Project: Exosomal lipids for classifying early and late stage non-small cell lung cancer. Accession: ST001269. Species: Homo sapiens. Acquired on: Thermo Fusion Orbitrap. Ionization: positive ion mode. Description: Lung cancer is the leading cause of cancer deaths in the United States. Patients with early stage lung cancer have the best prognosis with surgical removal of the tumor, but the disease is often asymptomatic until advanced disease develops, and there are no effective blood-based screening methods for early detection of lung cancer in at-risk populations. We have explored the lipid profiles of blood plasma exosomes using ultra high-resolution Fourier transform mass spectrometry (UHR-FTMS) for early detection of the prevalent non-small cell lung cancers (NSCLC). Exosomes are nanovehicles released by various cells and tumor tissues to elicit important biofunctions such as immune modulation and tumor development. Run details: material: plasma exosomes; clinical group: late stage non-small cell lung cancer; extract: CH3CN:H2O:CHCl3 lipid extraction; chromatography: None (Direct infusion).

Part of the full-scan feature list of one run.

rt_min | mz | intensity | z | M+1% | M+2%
3.74 | 521.336 | 9.0e5 | - | - | -
3.74 | 565.362 | 5.7e5 | - | - | -
3.74 | 764.574 | 4.8e5 | 1 | 46 | -
3.74 | 299.306 | 3.5e5 | - | - | -
3.74 | 581.598 | 2.4e5 | - | - | -
3.74 | 558.349 | 2.4e5 | - | - | -
3.74 | 330.300 | 2.3e5 | - | - | -
3.74 | 649.384 | 2.3e5 | - | - | -
3.74 | 602.375 | 2.2e5 | - | - | -
3.74 | 196.105 | 2.0e5 | - | - | -
3.74 | 562.343 | 2.0e5 | - | - | -
3.74 | 446.260 | 1.6e5 | - | - | -
3.74 | 609.325 | 1.5e5 | - | - | -
3.74 | 699.406 | 1.4e5 | - | - | -
3.74 | 879.820 | 1.3e5 | - | - | -
3.74 | 478.313 | 1.2e5 | - | - | -
3.74 | 467.244 | 9.6e4 | - | - | -
3.83 | 253.180 | 1.7e5 | - | - | -
3.83 | 1227.581 | 1.5e5 | - | - | -
3.83 | 490.286 | 1.4e5 | - | - | -
3.83 | 653.415 | 1.3e5 | - | - | -
3.83 | 273.189 | 1.3e5 | - | - | -
3.83 | 847.758 | 1.2e5 | - | - | -
3.83 | 367.196 | 1.2e5 | - | - | -
3.83 | 333.204 | 1.1e5 | - | - | -
3.83 | 679.482 | 9.6e4 | - | - | -
3.83 | 530.354 | 8.3e4 | - | - | -
3.92 | 673.589 | 1.7e5 | - | - | -
3.92 | 478.311 | 1.2e5 | - | - | -
4.01 | 385.274 | 1.5e5 | - | - | -
4.01 | 416.249 | 1.3e5 | - | - | -
4.01 | 282.279 | 9.9e4 | - | - | -
4.01 | 299.269 | 9.3e4 | - | - | -
4.10 | 744.510 | 1.0e5 | - | - | -
4.19 | 244.263 | 1.1e7 | 1 | 16 | -
4.19 | 432.280 | 6.2e6 | 1 | 18 | 2
4.19 | 476.307 | 5.4e6 | 1 | 22 | -
4.19 | 388.254 | 5.2e6 | - | - | -
4.19 | 272.295 | 4.5e6 | 1 | 17 | -
4.19 | 520.333 | 3.9e6 | - | - | -
4.19 | 195.102 | 2.4e6 | - | - | -
4.19 | 564.359 | 2.2e6 | - | - | -
4.19 | 529.462 | 1.6e6 | 1 | 35 | -
4.19 | 560.328 | 1.3e6 | 1 | 28 | -
4.19 | 516.302 | 1.2e6 | 1 | 21 | -
4.19 | 371.228 | 1.1e6 | - | - | -
4.19 | 472.275 | 1.1e6 | 1 | 20 | -
4.19 | 604.354 | 1.0e6 | 1 | 38 | -
4.19 | 271.274 | 8.6e5 | 1 | 17 | -
4.19 | 304.285 | 8.5e5 | - | - | -
4.19 | 648.380 | 7.4e5 | - | - | -
4.19 | 200.237 | 7.3e5 | - | - | -
4.19 | 228.269 | 6.8e5 | - | - | -
4.19 | 428.249 | 6.4e5 | - | - | -
4.19 | 279.232 | 6.4e5 | - | - | -
4.19 | 850.786 | 6.3e5 | - | - | -
4.19 | 906.710 | 6.2e5 | 1 | 51 | -
4.19 | 652.412 | 4.9e5 | - | - | -
4.19 | 369.384 | 4.7e5 | - | - | -
4.19 | 415.254 | 4.4e5 | - | - | -
4.19 | 578.514 | 4.3e5 | 1 | 43 | -
4.19 | 692.406 | 4.2e5 | - | - | -
4.19 | 332.316 | 3.6e5 | - | - | -
4.19 | 694.496 | 3.5e5 | 1 | 47 | -
4.19 | 564.499 | 3.1e5 | 1 | 40 | -
4.19 | 384.223 | 2.9e5 | - | - | -
4.19 | 459.280 | 2.9e5 | - | - | -
4.19 | 474.291 | 2.8e5 | - | - | -
4.19 | 537.572 | 2.7e5 | - | - | -
4.19 | 514.322 | 2.3e5 | - | - | -
4.19 | 283.190 | 2.2e5 | - | - | -
4.19 | 736.433 | 2.0e5 | - | - | -
4.19 | 386.238 | 2.0e5 | - | - | -
4.19 | 934.741 | 1.9e5 | - | - | -
4.19 | 260.258 | 1.8e5 | - | - | -
4.19 | 534.312 | 1.7e5 | - | - | -
4.19 | 399.246 | 1.6e5 | - | - | -
4.19 | 690.427 | 1.6e5 | - | - | -
4.19 | 418.265 | 1.6e5 | - | - | -
4.19 | 578.338 | 1.5e5 | - | - | -
4.19 | 848.631 | 1.5e5 | - | - | -
4.19 | 606.370 | 1.4e5 | - | - | -
4.19 | 460.275 | 1.4e5 | - | - | -
4.19 | 863.687 | 1.4e5 | - | - | -
4.19 | 256.300 | 1.4e5 | - | - | -
4.19 | 355.220 | 1.3e5 | - | - | -
4.19 | 374.238 | 1.3e5 | - | - | -
4.19 | 700.484 | 1.3e5 | - | - | -
4.19 | 236.177 | 1.3e5 | - | - | -
4.19 | 532.296 | 1.2e5 | - | - | -
4.19 | 558.312 | 1.2e5 | - | - | -
4.19 | 332.207 | 1.1e5 | - | - | -
4.19 | 640.588 | 1.1e5 | - | - | -
4.19 | 670.510 | 9.9e4 | - | - | -
4.28 | 219.174 | 9.2e6 | 1 | 15 | -
4.28 | 193.122 | 2.0e6 | 1 | 9 | -
4.28 | 221.154 | 1.2e6 | 1 | 11 | -
4.28 | 220.182 | 7.1e5 | - | - | -
4.28 | 205.159 | 5.8e5 | - | - | -
4.28 | 179.107 | 4.4e5 | - | - | -
4.28 | 249.185 | 3.9e5 | - | - | -
4.28 | 209.117 | 3.9e5 | - | - | -
4.28 | 473.399 | 3.3e5 | - | - | -
4.28 | 161.096 | 3.2e5 | - | - | -
4.28 | 255.159 | 3.1e5 | - | - | -
4.28 | 203.143 | 2.5e5 | - | - | -
4.28 | 217.159 | 2.4e5 | - | - | -
4.28 | 499.372 | 2.3e5 | - | - | -
4.28 | 569.454 | 2.1e5 | - | - | -
4.28 | 207.174 | 1.9e5 | - | - | -
4.28 | 180.138 | 1.9e5 | - | - | -
4.28 | 236.173 | 1.8e5 | - | - | -
4.28 | 277.180 | 1.8e5 | - | - | -
4.28 | 546.312 | 1.7e5 | - | - | -
4.28 | 261.131 | 1.6e5 | - | - | -
4.28 | 251.164 | 1.6e5 | - | - | -
4.28 | 550.343 | 1.6e5 | - | - | -
4.28 | 656.458 | 1.5e5 | - | - | -
4.28 | 271.154 | 1.4e5 | - | - | -
4.28 | 223.133 | 1.4e5 | - | - | -
4.28 | 277.216 | 1.4e5 | - | - | -
4.28 | 628.588 | 1.3e5 | - | - | -
4.28 | 241.143 | 1.3e5 | - | - | -
4.28 | 237.149 | 1.3e5 | - | - | -
4.28 | 225.112 | 1.3e5 | - | - | -
4.55 | 202.075 | 1.3e3 | 1 | 22 | -
4.65 | 1389.950 | 7.5e2 | - | - | -
4.65 | 206.109 | 7.0e2 | - | - | -
4.65 | 202.109 | 4.8e2 | - | - | -
4.65 | 206.105 | 3.9e2 | - | - | -
4.75 | 202.076 | 2.7e3 | 1 | 10 | -
4.75 | 192.093 | 1.2e3 | - | - | -
4.75 | 1177.943 | 3.6e2 | - | - | -
4.75 | 193.101 | 2.2e2 | - | - | -
4.85 | 204.089 | 1.8e4 | 1 | 8 | -
4.85 | 205.097 | 1.8e3 | - | - | -
4.85 | 1226.604 | 1.3e3 | - | - | -
4.85 | 200.062 | 1.3e3 | - | - | -
4.85 | 214.065 | 1.1e3 | - | - | -
4.85 | 203.088 | 6.0e2 | - | - | -
4.85 | 178.078 | 5.7e2 | - | - | -
4.94 | 202.078 | 6.2e5 | - | - | -
5.04 | 215.073 | 1.9e3 | - | - | -
5.04 | 205.101 | 1.4e3 | - | - | -
5.04 | 1226.224 | 1.1e3 | - | - | -
5.04 | 202.073 | 7.5e2 | - | - | -
5.04 | 202.071 | 4.4e2 | - | - | -
5.04 | 190.078 | 3.5e2 | - | - | -
5.04 | 165.070 | 2.6e2 | - | - | -
5.14 | 202.078 | 6.2e5 | - | - | -
5.14 | 189.070 | 4.2e3 | - | - | -
5.14 | 229.076 | 2.3e2 | - | - | -
5.24 | 203.085 | 8.4e4 | - | - | -
5.24 | 202.081 | 1.7e3 | - | - | -
5.24 | 784.782 | 5.7e2 | - | - | -
5.24 | 348.794 | 3.6e2 | - | - | -
5.24 | 968.874 | 2.9e2 | - | - | -
5.24 | 202.043 | 2.4e2 | - | - | -
5.34 | 218.073 | 5.2e2 | - | - | -
5.34 | 201.065 | 3.2e2 | - | - | -
5.34 | 202.112 | 3.0e2 | - | - | -
5.34 | 199.054 | 2.9e2 | - | - | -
5.43 | 202.080 | 1.9e3 | - | - | -
5.43 | 205.088 | 5.3e2 | - | - | -
5.43 | 199.054 | 3.0e2 | - | - | -
5.53 | 203.081 | 1.1e5 | - | - | -
5.53 | 203.085 | 8.7e4 | - | - | -
5.53 | 219.080 | 5.2e2 | - | - | -
5.63 | 202.079 | 3.4e3 | - | - | -
5.63 | 202.079 | 1.7e3 | - | - | -
5.63 | 202.081 | 1.3e3 | - | - | -
5.63 | 200.062 | 8.3e2 | - | - | -
5.63 | 202.082 | 7.1e2 | - | - | -
5.63 | 216.076 | 3.8e2 | - | - | -
5.92 | 594.161 | 6.0e5 | - | - | -
5.92 | 414.296 | 8.5e4 | - | - | -
6.01 | 634.453 | 1.0e6 | 1 | 36 | -
6.01 | 590.426 | 1.0e6 | 1 | 31 | -
6.01 | 546.400 | 9.8e5 | 1 | 29 | -
6.01 | 678.479 | 9.5e5 | 1 | 34 | -
6.01 | 502.374 | 8.3e5 | 1 | 29 | -
6.01 | 722.505 | 7.6e5 | 1 | 41 | -
6.01 | 458.348 | 6.4e5 | 1 | 24 | -
6.01 | 427.378 | 6.3e5 | 1 | 25 | -
6.01 | 444.405 | 5.9e5 | 1 | 25 | -
6.01 | 353.136 | 5.5e5 | 1 | 17 | -
6.01 | 766.531 | 5.0e5 | 1 | 41 | -
6.01 | 449.360 | 3.2e5 | 1 | 24 | -
6.01 | 850.785 | 3.0e5 | - | - | -
6.01 | 810.558 | 2.7e5 | 1 | 41 | -
6.01 | 371.146 | 2.7e5 | - | - | -
6.01 | 384.217 | 2.1e5 | - | - | -
6.01 | 414.321 | 1.9e5 | - | - | -
6.01 | 419.316 | 1.8e5 | - | - | -
6.01 | 732.374 | 1.4e5 | 1 | 43 | -
6.01 | 854.584 | 1.4e5 | - | - | -
6.01 | 436.309 | 1.0e5 | - | - | -
6.01 | 683.283 | 9.9e4 | - | - | -
6.01 | 530.369 | 9.1e4 | - | - | -
6.01 | 574.395 | 8.8e4 | - | - | -
6.01 | 458.322 | 8.5e4 | - | - | -
6.01 | 906.260 | 8.1e4 | - | - | -
6.01 | 402.228 | 8.0e4 | - | - | -
6.01 | 486.343 | 7.7e4 | - | - | -
6.01 | 560.416 | 7.4e4 | - | - | -
6.01 | 618.421 | 7.3e4 | - | - | -
6.01 | 980.278 | 7.1e4 | - | - | -
6.01 | 441.298 | 7.1e4 | - | - | -
6.01 | 216.923 | 6.9e4 | - | - | -
6.01 | 692.494 | 6.8e4 | - | - | -
6.01 | 652.415 | 6.7e4 | - | - | -
6.01 | 556.442 | 6.6e4 | - | - | -
6.01 | 604.406 | 6.2e4 | - | - | -
6.01 | 547.359 | 6.0e4 | - | - | -
6.01 | 516.390 | 5.7e4 | - | - | -
6.01 | 648.432 | 5.7e4 | - | - | -
6.01 | 898.610 | 5.7e4 | - | - | -
6.01 | 635.412 | 5.5e4 | - | - | -
6.01 | 736.521 | 5.0e4 | - | - | -
6.01 | 413.266 | 4.5e4 | - | - | -
6.10 | 344.228 | 4.8e5 | - | - | -
6.10 | 1054.297 | 9.0e4 | 1 | 63 | -
6.10 | 604.442 | 6.6e4 | - | - | -
6.10 | 371.316 | 6.4e4 | - | - | -
6.10 | 546.367 | 6.0e4 | - | - | -
6.10 | 847.758 | 5.7e4 | - | - | -
6.19 | 338.342 | 9.0e6 | - | - | -
6.19 | 761.588 | 6.6e5 | - | - | -
6.19 | 220.178 | 4.2e5 | - | - | -
6.19 | 672.526 | 1.3e5 | - | - | -
6.19 | 611.653 | 1.1e5 | - | - | -
6.19 | 789.619 | 1.1e5 | - | - | -
6.19 | 540.447 | 9.0e4 | - | - | -
6.19 | 583.622 | 8.6e4 | - | - | -
6.19 | 653.700 | 8.3e4 | - | - | -
6.19 | 549.507 | 7.7e4 | - | - | -
6.19 | 496.421 | 7.6e4 | - | - | -
6.19 | 600.468 | 7.1e4 | - | - | -
6.19 | 555.591 | 6.8e4 | - | - | -
6.19 | 532.351 | 6.7e4 | - | - | -
6.19 | 217.159 | 6.6e4 | - | - | -
6.19 | 477.358 | 6.4e4 | - | - | -
6.19 | 1128.316 | 6.3e4 | 1 | 89 | 86
6.19 | 207.174 | 6.3e4 | - | - | -
6.19 | 698.666 | 6.2e4 | - | - | -
6.19 | 648.468 | 6.2e4 | - | - | -
6.19 | 452.395 | 6.0e4 | - | - | -
6.19 | 476.358 | 6.0e4 | - | - | -
6.19 | 455.345 | 6.0e4 | - | - | -
6.19 | 848.631 | 5.9e4 | - | - | -
6.19 | 433.332 | 5.8e4 | - | - | -
6.19 | 713.685 | 5.6e4 | - | - | -
6.19 | 532.330 | 5.5e4 | - | - | -
6.19 | 505.322 | 5.5e4 | - | - | -
6.19 | 717.555 | 5.3e4 | - | - | -
6.19 | 698.255 | 5.2e4 | - | - | -
6.19 | 203.143 | 5.2e4 | - | - | -
6.19 | 835.604 | 5.0e4 | - | - | -
6.19 | 1202.334 | 4.6e4 | - | - | -
6.19 | 644.495 | 4.5e4 | - | - | -
6.28 | 638.681 | 2.4e5 | 1 | 45 | -
6.28 | 624.665 | 2.0e5 | 1 | 41 | -
6.28 | 301.205 | 1.1e5 | - | - | -
6.28 | 750.559 | 9.4e4 | - | - | -
6.28 | 540.571 | 7.9e4 | - | - | -
6.28 | 768.744 | 7.5e4 | - | - | -
6.28 | 360.202 | 6.1e4 | - | - | -
6.28 | 385.346 | 6.0e4 | - | - | -
6.28 | 362.330 | 5.9e4 | - | - | -
6.28 | 733.557 | 5.8e4 | - | - | -
6.28 | 590.393 | 5.7e4 | - | - | -
6.28 | 696.650 | 5.6e4 | - | - | -
6.28 | 667.716 | 5.4e4 | - | - | -
6.28 | 322.318 | 5.2e4 | - | - | -
6.28 | 742.575 | 5.1e4 | - | - | -
6.28 | 768.538 | 5.1e4 | - | - | -
6.28 | 435.347 | 4.8e4 | - | - | -
6.28 | 601.560 | 4.8e4 | - | - | -
6.28 | 512.416 | 4.4e4 | - | - | -
6.37 | 680.728 | 7.3e4 | - | - | -
6.37 | 420.885 | 6.5e4 | - | - | -
6.37 | 246.206 | 6.0e4 | - | - | -
6.37 | 544.494 | 4.8e4 | - | - | -
6.46 | 161.096 | 1.0e5 | - | - | -
6.46 | 499.372 | 6.4e4 | - | - | -
6.46 | 694.744 | 5.3e4 | - | - | -
6.46 | 315.309 | 4.6e4 | - | - | -
6.46 | 796.621 | 4.3e4 | - | - | -
6.55 | 354.337 | 9.4e4 | - | - | -
6.55 | 597.637 | 6.8e4 | - | - | -
6.55 | 367.336 | 6.2e4 | - | - | -
6.55 | 485.388 | 4.5e4 | - | - | -
7.09 | 344.228 | 4.5e5 | - | - | -
7.09 | 838.632 | 3.9e4 | - | - | -
7.18 | 685.415 | 7.4e4 | - | - | -
7.18 | 573.161 | 4.8e4 | - | - | -
7.18 | 742.575 | 4.7e4 | - | - | -
7.18 | 665.606 | 4.4e4 | - | - | -
7.27 | 338.342 | 8.4e6 | - | - | -
7.27 | 850.786 | 3.3e5 | - | - | -
7.27 | 669.441 | 5.3e4 | - | - | -
7.27 | 365.277 | 4.9e4 | - | - | -
7.27 | 474.270 | 4.6e4 | - | - | -
7.27 | 737.576 | 4.5e4 | - | - | -
7.27 | 870.754 | 4.3e4 | - | - | -
7.27 | 685.654 | 4.2e4 | - | - | -
7.27 | 505.174 | 4.0e4 | - | - | -
7.36 | 337.329 | 6.1e4 | - | - | -
7.36 | 666.659 | 4.8e4 | - | - | -
7.36 | 745.643 | 4.7e4 | - | - | -
7.36 | 814.624 | 3.9e4 | - | - | -
7.54 | 377.301 | 3.9e4 | - | - | -
7.63 | 339.348 | 4.8e4 | - | - | -
7.81 | 273.189 | 7.6e4 | - | - | -
7.81 | 446.120 | 6.7e4 | - | - | -
7.81 | 269.267 | 5.9e4 | - | - | -
7.81 | 518.322 | 5.6e4 | - | - | -
7.81 | 345.238 | 5.2e4 | - | - | -
7.81 | 365.277 | 5.2e4 | - | - | -
7.81 | 461.257 | 4.7e4 | - | - | -
7.81 | 654.515 | 4.7e4 | - | - | -
7.81 | 424.282 | 4.7e4 | - | - | -
8.08 | 764.574 | 3.3e5 | 1 | 40 | -
8.08 | 850.786 | 3.1e5 | - | - | -
8.08 | 750.559 | 2.3e5 | - | - | -
8.08 | 932.726 | 1.8e5 | - | - | -
8.08 | 660.489 | 6.7e4 | - | - | -
8.08 | 776.599 | 5.2e4 | - | - | -
8.08 | 328.205 | 5.0e4 | - | - | -
8.08 | 796.621 | 4.9e4 | - | - | -
8.17 | 322.319 | 4.2e4 | - | - | -
8.17 | 226.180 | 4.1e4 | - | - | -
8.17 | 401.341 | 3.9e4 | - | - | -
8.26 | 365.105 | 6.0e4 | - | - | -
8.26 | 199.169 | 5.7e4 | - | - | -
8.26 | 687.442 | 5.3e4 | - | - | -
8.26 | 1023.773 | 5.2e4 | - | - | -
8.26 | 204.084 | 4.6e4 | - | - | -
8.35 | 338.342 | 8.9e6 | - | - | -
8.35 | 665.598 | 6.1e4 | - | - | -
8.35 | 602.375 | 6.1e4 | - | - | -
8.35 | 1009.912 | 5.8e4 | - | - | -
8.35 | 610.184 | 5.5e4 | - | - | -
8.35 | 699.603 | 5.1e4 | - | - | -
8.35 | 574.286 | 4.8e4 | - | - | -
8.80 | 850.786 | 4.0e5 | - | - | -
8.80 | 1002.795 | 4.9e4 | - | - | -
8.80 | 515.891 | 4.8e4 | - | - | -
8.80 | 463.150 | 4.3e4 | - | - | -
8.80 | 573.161 | 4.2e4 | - | - | -
8.89 | 344.228 | 1.3e6 | - | - | -
8.89 | 810.601 | 6.5e5 | - | - | -
8.89 | 761.588 | 6.2e5 | - | - | -
8.89 | 670.641 | 8.0e4 | - | - | -
8.89 | 604.370 | 7.4e4 | - | - | -
8.89 | 723.588 | 7.2e4 | - | - | -
8.89 | 852.793 | 7.0e4 | - | - | -
8.89 | 315.309 | 7.0e4 | - | - | -
8.89 | 209.154 | 6.9e4 | - | - | -
8.89 | 374.326 | 6.4e4 | - | - | -
8.89 | 427.389 | 6.4e4 | - | - | -
8.89 | 444.405 | 5.9e4 | - | - | -
8.89 | 220.146 | 5.7e4 | - | - | -
8.89 | 896.770 | 5.7e4 | - | - | -
8.89 | 504.328 | 5.5e4 | - | - | -
8.89 | 567.364 | 5.5e4 | - | - | -
8.89 | 615.575 | 5.3e4 | - | - | -
8.89 | 435.347 | 5.2e4 | - | - | -
8.89 | 698.666 | 5.2e4 | - | - | -
8.89 | 461.257 | 5.2e4 | - | - | -
8.89 | 835.604 | 5.2e4 | - | - | -
8.89 | 654.515 | 5.2e4 | - | - | -
8.89 | 834.754 | 5.0e4 | - | - | -
8.89 | 428.373 | 4.7e4 | - | - | -
8.98 | 173.449 | 1.5e5 | - | - | -
8.98 | 770.851 | 6.4e4 | - | - | -
8.98 | 345.238 | 6.0e4 | - | - | -
8.98 | 490.265 | 5.7e4 | - | - | -
8.98 | 436.870 | 5.5e4 | - | - | -
9.06 | 499.306 | 5.9e4 | - | - | -
9.06 | 540.889 | 5.1e4 | - | - | -
9.06 | 529.414 | 5.1e4 | - | - | -
9.24 | 850.786 | 3.3e5 | - | - | -
9.24 | 1222.221 | 1.2e5 | - | - | -
9.24 | 465.218 | 6.8e4 | - | - | -
9.24 | 733.557 | 5.9e4 | - | - | -
9.24 | 1596.348 | 5.5e4 | - | - | -
9.24 | 365.277 | 5.2e4 | - | - | -
9.24 | 203.143 | 5.2e4 | - | - | -
9.33 | 329.243 | 6.3e4 | - | - | -
9.33 | 420.885 | 5.5e4 | - | - | -
9.33 | 204.084 | 4.4e4 | - | - | -
9.51 | 719.649 | 6.8e4 | - | - | -
9.51 | 199.169 | 6.5e4 | - | - | -
9.51 | 987.930 | 6.4e4 | - | - | -
9.51 | 259.282 | 5.1e4 | - | - | -
9.51 | 692.625 | 5.0e4 | - | - | -
9.51 | 685.415 | 4.8e4 | - | - | -
9.51 | 291.195 | 4.5e4 | - | - | -
9.60 | 537.165 | 6.8e4 | - | - | -
9.60 | 688.551 | 5.8e4 | - | - | -
9.60 | 703.654 | 5.5e4 | - | - | -
9.69 | 255.159 | 4.6e4 | - | - | -
9.69 | 342.212 | 4.6e4 | - | - | -
9.78 | 850.786 | 3.2e5 | - | - | -
9.78 | 434.287 | 6.2e4 | - | - | -
9.78 | 660.489 | 5.8e4 | - | - | -
9.78 | 269.267 | 5.0e4 | - | - | -
9.78 | 666.659 | 4.9e4 | - | - | -
10.14 | 434.285 | 5.2e4 | - | - | -
10.32 | 338.342 | 8.2e6 | - | - | -
10.32 | 761.588 | 6.0e5 | - | - | -
